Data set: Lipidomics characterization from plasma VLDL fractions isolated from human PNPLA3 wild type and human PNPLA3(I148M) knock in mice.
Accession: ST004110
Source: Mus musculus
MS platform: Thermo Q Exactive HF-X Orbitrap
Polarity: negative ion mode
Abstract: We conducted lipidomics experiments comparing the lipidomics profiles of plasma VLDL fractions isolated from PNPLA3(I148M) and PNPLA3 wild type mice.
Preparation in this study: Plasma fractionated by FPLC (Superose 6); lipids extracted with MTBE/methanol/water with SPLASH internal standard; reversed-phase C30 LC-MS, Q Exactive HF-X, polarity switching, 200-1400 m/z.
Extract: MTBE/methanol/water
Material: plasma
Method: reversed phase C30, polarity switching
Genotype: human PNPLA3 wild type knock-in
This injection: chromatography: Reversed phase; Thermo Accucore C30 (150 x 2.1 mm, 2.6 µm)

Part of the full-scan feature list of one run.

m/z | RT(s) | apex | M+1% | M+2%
658.8202 | 877 | 8.4e4 | - | -
690.9561 | 877 | 7.6e4 | - | -
207.6486 | 877 | 7.4e4 | - | -
248.9370 | 878 | 1.7e5 | - | -
411.3852 | 878 | 9.2e4 | - | -
399.1504 | 878 | 7.5e4 | - | -
207.6537 | 878 | 5.3e4 | - | -
384.0839 | 878 | 5.3e4 | - | -
833.6026 | 879 | 1.6e5 | - | -
838.9492 | 879 | 1.2e5 | - | -
688.9581 | 879 | 1.0e5 | - | -
425.4006 | 879 | 9.9e4 | - | -
342.0535 | 879 | 8.3e4 | - | -
386.1301 | 879 | 7.2e4 | - | -
249.9638 | 880 | 1.4e5 | - | -
735.5828 | 880 | 9.3e4 | - | -
466.9450 | 880 | 7.8e4 | - | -
209.1543 | 880 | 7.8e4 | - | -
216.1179 | 880 | 6.5e4 | - | -
278.1110 | 880 | 7.3e4 | - | -
552.9428 | 881 | 1.1e5 | - | -
288.9365 | 881 | 7.3e4 | - | -
634.8819 | 881 | 6.7e4 | - | -
369.1032 | 882 | 1.1e5 | - | -
313.0465 | 882 | 7.9e4 | - | -
231.0485 | 882 | 7.9e4 | - | -
701.5861 | 882 | 7.7e4 | - | -
758.9444 | 883 | 5.6e4 | - | -
249.9639 | 884 | 1.4e5 | - | -
250.9642 | 884 | 5.5e4 | - | -
362.9416 | 885 | 8.7e4 | - | -
280.0900 | 885 | 7.9e4 | - | -
239.9028 | 885 | 6.7e4 | - | -
225.8971 | 886 | 1.2e5 | - | -
235.9192 | 886 | 7.6e4 | - | -
284.9429 | 886 | 7.2e4 | - | -
372.1272 | 887 | 9.6e4 | - | -
208.0726 | 887 | 9.3e4 | - | -
346.9972 | 887 | 5.9e4 | - | -
218.0782 | 888 | 6.6e4 | - | -
262.9897 | 889 | 8.6e4 | - | -
920.9543 | 889 | 7.2e4 | - | -
427.1567 | 889 | 5.3e4 | - | -
248.8306 | 889 | 9.9e4 | - | -
329.1586 | 889 | 5.8e4 | - | -
344.0909 | 889 | 5.6e4 | - | -
371.9016 | 890 | 7.4e4 | - | -
315.0820 | 891 | 7.9e4 | - | -
540.9241 | 893 | 6.7e4 | - | -
248.8271 | 896 | 7.7e4 | - | -
227.0280 | 897 | 6.9e4 | - | -
357.1158 | 898 | 1.0e5 | - | -
709.6476 | 898 | 9.9e4 | - | -
701.5847 | 898 | 7.6e4 | - | -
534.9312 | 898 | 6.8e4 | - | -
690.9557 | 898 | 6.5e4 | - | -
249.0094 | 899 | 1.5e5 | - | -
249.9638 | 899 | 1.4e5 | - | -
770.9614 | 899 | 9.6e4 | - | -
247.7948 | 899 | 7.2e4 | - | -
472.9360 | 899 | 7.2e4 | - | -
719.5875 | 900 | 6.4e4 | - | -
264.9344 | 900 | 5.8e4 | - | -
249.2145 | 901 | 1.1e5 | - | -
250.1601 | 901 | 1.0e5 | - | -
248.8304 | 901 | 9.4e4 | - | -
325.1845 | 901 | 9.1e4 | - | -
396.8916 | 901 | 8.7e4 | - | -
562.8743 | 901 | 6.9e4 | - | -
203.0600 | 901 | 6.7e4 | - | -
731.6232 | 901 | 6.2e4 | - | -
225.8970 | 902 | 1.8e5 | - | -
209.9266 | 902 | 1.0e5 | - | -
317.9655 | 902 | 8.4e4 | - | -
371.9015 | 902 | 8.3e4 | - | -
237.9309 | 902 | 7.6e4 | - | -
743.5956 | 902 | 6.0e4 | - | -
353.9551 | 903 | 8.7e4 | - | -
659.4666 | 903 | 7.2e4 | - | -
576.8826 | 903 | 6.3e4 | - | -
245.9891 | 904 | 7.9e4 | - | -
756.9451 | 904 | 7.4e4 | - | -
301.5266 | 904 | 6.8e4 | - | -
616.8707 | 904 | 6.7e4 | - | -
774.5457 | 905 | 2.0e5 | 51 | -
301.1152 | 907 | 7.9e4 | - | -
500.9066 | 907 | 7.0e4 | - | -
658.8198 | 907 | 6.7e4 | - | -
539.5053 | 907 | 6.2e4 | - | -
249.9639 | 907 | 1.3e5 | - | -
471.9434 | 907 | 8.6e4 | - | -
840.9463 | 907 | 7.6e4 | - | -
762.6023 | 907 | 6.0e4 | - | -
212.9649 | 907 | 5.3e4 | - | -
362.9419 | 908 | 1.0e5 | - | -
288.9362 | 908 | 8.6e4 | - | -
455.4113 | 908 | 6.3e4 | - | -
209.9264 | 908 | 5.6e4 | - | -
300.0817 | 909 | 7.6e4 | - | -
218.0782 | 909 | 6.7e4 | - | -
228.9053 | 909 | 6.4e4 | - | -
248.7299 | 911 | 1.1e5 | - | -
249.0100 | 912 | 1.2e5 | - | -
248.8271 | 912 | 8.0e4 | - | -
235.9192 | 912 | 7.1e4 | - | -
278.1109 | 914 | 7.6e4 | - | -
790.5979 | 915 | 6.4e4 | - | -
357.1530 | 915 | 6.4e4 | - | -
345.9829 | 915 | 5.5e4 | - | -
224.9685 | 915 | 1.4e5 | - | -
284.9429 | 915 | 7.1e4 | - | -
301.5248 | 915 | 6.2e4 | - | -
509.4943 | 915 | 6.0e4 | - | -
249.1182 | 916 | 9.9e4 | - | -
357.1148 | 916 | 9.2e4 | - | -
582.8827 | 918 | 8.6e4 | - | -
386.1302 | 919 | 6.4e4 | - | -
218.0782 | 919 | 6.4e4 | - | -
590.8983 | 919 | 5.7e4 | - | -
249.9639 | 920 | 1.2e5 | - | -
495.4789 | 920 | 9.1e4 | - | -
602.8539 | 920 | 5.7e4 | - | -
1029.8729 | 922 | 7.8e4 | - | -
658.8192 | 922 | 7.6e4 | - | -
358.0867 | 922 | 7.5e4 | - | -
229.1078 | 922 | 5.4e4 | - | -
659.4673 | 922 | 5.3e4 | - | -
353.9549 | 923 | 8.9e4 | - | -
776.5613 | 924 | 2.2e5 | 55 | -
230.0977 | 924 | 5.9e4 | - | -
249.9638 | 924 | 1.3e5 | - | -
357.1167 | 924 | 8.7e4 | - | -
280.0900 | 925 | 1.1e5 | - | -
756.9457 | 925 | 8.9e4 | - | -
376.0679 | 925 | 6.1e4 | - | -
245.9891 | 926 | 1.0e5 | - | -
287.0697 | 926 | 9.6e4 | - | -
325.1845 | 926 | 9.4e4 | - | -
249.9637 | 927 | 1.3e5 | - | -
770.9611 | 927 | 7.4e4 | - | -
455.1517 | 927 | 6.3e4 | - | -
736.5858 | 927 | 5.8e4 | - | -
471.9430 | 927 | 5.5e4 | - | -
203.0601 | 928 | 6.9e4 | - | -
750.5452 | 929 | 1.2e5 | - | -
688.9580 | 929 | 1.0e5 | - | -
248.8272 | 929 | 8.6e4 | - | -
658.8191 | 929 | 7.2e4 | - | -
369.1034 | 930 | 8.7e4 | - | -
844.6080 | 931 | 1.4e5 | - | -
582.9090 | 931 | 8.5e4 | - | -
562.8749 | 931 | 8.4e4 | - | -
349.8753 | 931 | 7.9e4 | - | -
509.4945 | 931 | 7.9e4 | - | -
371.9019 | 931 | 7.6e4 | - | -
278.1111 | 931 | 6.7e4 | - | -
209.1542 | 931 | 7.9e4 | - | -
413.0908 | 931 | 6.9e4 | - | -
758.9418 | 931 | 5.8e4 | - | -
303.9141 | 932 | 2.2e5 | - | -
222.8785 | 932 | 2.0e5 | - | -
232.9317 | 932 | 1.7e5 | - | -
247.9833 | 932 | 1.2e5 | - | -
285.9093 | 932 | 1.1e5 | - | -
239.9029 | 932 | 1.1e5 | - | -
840.9461 | 932 | 1.0e5 | - | -
209.9266 | 932 | 8.2e4 | - | -
247.7950 | 932 | 7.3e4 | - | -
540.9238 | 932 | 6.0e4 | - | -
560.8764 | 933 | 1.8e5 | - | -
248.7301 | 933 | 1.5e5 | - | -
301.1153 | 933 | 7.7e4 | - | -
249.9639 | 934 | 1.3e5 | - | -
772.9574 | 934 | 6.1e4 | - | -
248.8307 | 935 | 8.9e4 | - | -
231.1102 | 935 | 7.6e4 | - | -
248.9378 | 936 | 1.6e5 | - | -
396.8917 | 936 | 8.7e4 | - | -
920.9538 | 936 | 6.1e4 | - | -
342.0535 | 936 | 5.9e4 | - | -
471.9434 | 937 | 8.2e4 | - | -
249.9640 | 938 | 1.3e5 | - | -
362.9416 | 938 | 7.2e4 | - | -
329.1583 | 938 | 6.6e4 | - | -
313.0468 | 938 | 5.6e4 | - | -
325.1846 | 939 | 7.7e4 | - | -
346.9978 | 939 | 7.3e4 | - | -
212.9651 | 939 | 5.3e4 | - | -
829.6460 | 940 | 1.7e5 | 74 | -
358.0870 | 940 | 5.3e4 | - | -
640.8105 | 941 | 1.2e5 | - | -
235.9193 | 941 | 9.4e4 | - | -
390.8713 | 941 | 8.2e4 | - | -
484.4464 | 941 | 6.7e4 | - | -
306.9195 | 941 | 6.6e4 | - | -
304.9145 | 942 | 9.5e4 | - | -
290.1196 | 942 | 8.7e4 | - | -
562.8745 | 942 | 5.9e4 | - | -
350.8678 | 943 | 9.0e4 | - | -
576.8826 | 943 | 7.1e4 | - | -
301.5252 | 943 | 7.0e4 | - | -
492.8562 | 943 | 5.6e4 | - | -
372.1275 | 944 | 7.1e4 | - | -
349.8753 | 944 | 6.7e4 | - | -
472.9363 | 944 | 6.5e4 | - | -
311.1693 | 945 | 9.3e4 | - | -
287.0696 | 945 | 7.8e4 | - | -
249.2144 | 945 | 7.2e4 | - | -
249.9639 | 946 | 1.7e5 | - | -
752.5613 | 946 | 1.6e5 | 60 | -
245.9890 | 946 | 8.2e4 | - | -
247.7952 | 946 | 8.0e4 | - | -
806.5929 | 946 | 1.6e5 | - | -
685.5897 | 947 | 1.2e5 | - | -
688.9582 | 947 | 1.0e5 | - | -
455.4117 | 947 | 8.2e4 | - | -
840.9470 | 947 | 6.3e4 | - | -
803.6299 | 948 | 1.4e5 | - | -
762.6030 | 948 | 7.0e4 | - | -
209.9265 | 948 | 6.9e4 | - | -
690.9559 | 948 | 6.6e4 | - | -
582.9088 | 949 | 8.7e4 | - | -
1029.8750 | 949 | 8.2e4 | - | -
238.9320 | 950 | 6.1e4 | - | -
587.9065 | 952 | 7.7e4 | - | -
602.8537 | 952 | 7.3e4 | - | -
583.5308 | 952 | 6.7e4 | - | -
224.9694 | 953 | 1.3e5 | - | -
514.8936 | 953 | 1.0e5 | - | -
834.6150 | 953 | 9.9e4 | - | -
280.0900 | 953 | 8.8e4 | - | -
616.8715 | 954 | 7.8e4 | - | -
413.0906 | 954 | 6.7e4 | - | -
658.8199 | 954 | 6.7e4 | - | -
455.1519 | 954 | 6.6e4 | - | -
414.1249 | 954 | 6.3e4 | - | -
288.9366 | 954 | 9.9e4 | - | -
284.9429 | 954 | 6.2e4 | - | -
203.0601 | 954 | 5.7e4 | - | -
249.9639 | 955 | 1.9e5 | - | -
528.4697 | 955 | 1.0e5 | - | -
216.1179 | 955 | 1.0e5 | - | -
342.0535 | 955 | 8.2e4 | - | -
484.9551 | 955 | 8.2e4 | - | -
576.8827 | 955 | 7.9e4 | - | -
228.9054 | 955 | 6.5e4 | - | -
509.4942 | 956 | 1.1e5 | - | -
301.1151 | 956 | 9.9e4 | - | -
369.1033 | 956 | 9.9e4 | - | -
249.2141 | 956 | 9.2e4 | - | -
482.9577 | 956 | 9.2e4 | - | -
290.1197 | 956 | 8.5e4 | - | -
313.0467 | 956 | 8.4e4 | - | -
772.9590 | 956 | 7.8e4 | - | -
586.8377 | 956 | 7.7e4 | - | -
357.1529 | 956 | 7.1e4 | - | -
793.6307 | 956 | 6.9e4 | - | -
659.4664 | 956 | 6.5e4 | - | -
427.1565 | 956 | 6.2e4 | - | -
248.7295 | 957 | 1.6e5 | - | -
238.0079 | 957 | 9.6e4 | - | -
642.8073 | 957 | 8.8e4 | - | -
610.8428 | 957 | 7.8e4 | - | -
458.8948 | 957 | 6.8e4 | - | -
454.4350 | 958 | 9.5e4 | - | -
278.1111 | 959 | 8.7e4 | - | -
425.4007 | 959 | 8.5e4 | - | -
427.9717 | 959 | 7.9e4 | - | -
468.4510 | 959 | 7.0e4 | - | -
231.0486 | 959 | 6.7e4 | - | -
301.5244 | 959 | 6.4e4 | - | -
329.1585 | 960 | 1.1e5 | - | -
640.8096 | 960 | 1.0e5 | - | -
472.9362 | 960 | 7.5e4 | - | -
728.5607 | 961 | 8.6e4 | - | -
393.9432 | 961 | 7.7e4 | - | -
239.0672 | 961 | 6.6e4 | - | -
224.9659 | 961 | 1.4e5 | - | -
362.9412 | 961 | 8.0e4 | - | -
719.5876 | 962 | 9.0e4 | - | -
634.8813 | 962 | 6.3e4 | - | -
349.8755 | 962 | 5.7e4 | - | -
523.5097 | 962 | 5.3e4 | - | -
315.0820 | 963 | 7.5e4 | - | -
552.9425 | 964 | 1.1e5 | - | -
208.0726 | 964 | 1.1e5 | - | -
224.9696 | 965 | 1.3e5 | - | -
239.9028 | 965 | 7.7e4 | - | -
582.9096 | 965 | 5.6e4 | - | -
701.5849 | 967 | 9.5e4 | - | -
236.1057 | 967 | 5.4e4 | - | -
218.0781 | 968 | 8.7e4 | - | -
456.8978 | 968 | 5.4e4 | - | -
829.6457 | 968 | 1.7e5 | 56 | -
756.9452 | 968 | 8.6e4 | - | -
484.9550 | 968 | 7.0e4 | - | -
317.9655 | 968 | 7.0e4 | - | -
590.8982 | 969 | 7.1e4 | - | -
762.6024 | 969 | 6.3e4 | - | -
609.5587 | 971 | 1.1e5 | - | -
248.7298 | 971 | 1.1e5 | - | -
288.9365 | 971 | 7.2e4 | - | -
247.7948 | 972 | 9.6e4 | - | -
455.4114 | 972 | 9.5e4 | - | -
616.8712 | 972 | 5.7e4 | - | -
399.9599 | 972 | 5.4e4 | - | -
249.0096 | 973 | 1.5e5 | - | -
677.5460 | 973 | 9.3e4 | - | -
634.8811 | 973 | 6.2e4 | - | -
290.1195 | 974 | 8.1e4 | - | -
329.1586 | 974 | 6.4e4 | - | -
230.0978 | 974 | 5.6e4 | - | -
312.9113 | 975 | 7.8e4 | - | -
203.0600 | 975 | 6.4e4 | - | -
350.8678 | 976 | 9.0e4 | - | -
249.1183 | 976 | 8.5e4 | - | -
301.1152 | 977 | 8.1e4 | - | -
209.1542 | 978 | 8.0e4 | - | -
482.4665 | 978 | 7.0e4 | - | -
375.1635 | 978 | 6.6e4 | - | -
471.9438 | 978 | 5.9e4 | - | -
253.1448 | 979 | 1.0e5 | - | -
642.8076 | 979 | 8.8e4 | - | -
313.0466 | 980 | 7.6e4 | - | -
455.1515 | 980 | 7.0e4 | - | -
224.9668 | 981 | 1.5e5 | - | -
858.6254 | 981 | 5.7e4 | - | -
306.9193 | 982 | 7.7e4 | - | -
225.8970 | 982 | 7.3e4 | - | -
640.8105 | 983 | 9.6e4 | - | -
371.9015 | 983 | 9.4e4 | - | -
235.9192 | 983 | 7.7e4 | - | -
843.6610 | 983 | 1.5e5 | - | -
372.1272 | 983 | 7.9e4 | - | -
471.9436 | 983 | 6.1e4 | - | -
466.9442 | 983 | 5.6e4 | - | -
453.4320 | 984 | 1.8e5 | - | -
237.0758 | 984 | 9.3e4 | - | -
793.6299 | 984 | 7.2e4 | - | -
239.9028 | 984 | 6.8e4 | - | -
393.9436 | 984 | 6.6e4 | - | -
484.9553 | 984 | 6.5e4 | - | -
386.1301 | 984 | 5.3e4 | - | -
248.8293 | 985 | 1.0e5 | - | -
231.0484 | 985 | 7.3e4 | - | -
237.9311 | 985 | 6.6e4 | - | -
228.9054 | 985 | 6.4e4 | - | -
311.1693 | 986 | 1.2e5 | - | -
840.9457 | 986 | 8.3e4 | - | -
658.8202 | 986 | 8.1e4 | - | -
772.9580 | 986 | 5.9e4 | - | -
331.1130 | 988 | 6.8e4 | - | -
467.9481 | 988 | 6.7e4 | - | -
249.2141 | 989 | 1.3e5 | - | -
262.9897 | 989 | 5.9e4 | - | -
454.4355 | 990 | 6.0e4 | - | -
301.5262 | 990 | 6.0e4 | - | -
249.1199 | 990 | 8.1e4 | - | -
427.9716 | 991 | 5.2e4 | - | -
224.9699 | 993 | 1.1e5 | - | -
758.9425 | 993 | 6.9e4 | - | -
616.8708 | 993 | 6.7e4 | - | -
225.8970 | 993 | 5.9e4 | - | -
709.6475 | 994 | 1.0e5 | - | -
414.1248 | 994 | 9.3e4 | - | -
245.9891 | 994 | 8.2e4 | - | -
413.0906 | 994 | 7.8e4 | - | -
537.5258 | 994 | 6.6e4 | - | -
329.1585 | 995 | 7.7e4 | - | -
292.0902 | 995 | 6.6e4 | - | -
352.8543 | 996 | 9.0e4 | - | -
230.0975 | 996 | 7.5e4 | - | -
1029.8742 | 996 | 6.9e4 | - | -
306.9195 | 996 | 6.1e4 | - | -
241.0949 | 996 | 5.6e4 | - | -
556.5012 | 998 | 7.5e4 | - | -
396.8918 | 998 | 7.2e4 | - | -
743.5950 | 998 | 6.3e4 | - | -
239.9029 | 998 | 6.0e4 | - | -
482.9576 | 998 | 8.1e4 | - | -
455.1518 | 998 | 7.5e4 | - | -
500.4396 | 998 | 6.7e4 | - | -
610.8427 | 999 | 7.4e4 | - | -
466.9453 | 1000 | 5.9e4 | - | -
259.9360 | 1001 | 1.3e5 | - | -
248.8264 | 1001 | 9.2e4 | - | -
552.9430 | 1001 | 8.6e4 | - | -
266.9103 | 1001 | 8.2e4 | - | -
772.9581 | 1001 | 7.9e4 | - | -
218.0781 | 1002 | 7.4e4 | - | -
472.9363 | 1002 | 7.3e4 | - | -
485.4207 | 1002 | 6.9e4 | - | -
249.2139 | 1003 | 1.1e5 | - | -
550.9450 | 1004 | 8.4e4 | - | -
762.6027 | 1004 | 7.4e4 | - | -
793.6293 | 1005 | 7.6e4 | - | -
386.1300 | 1005 | 5.9e4 | - | -
236.9299 | 1005 | 1.3e5 | - | -
329.1588 | 1005 | 5.6e4 | - | -
362.9414 | 1007 | 1.1e5 | - | -
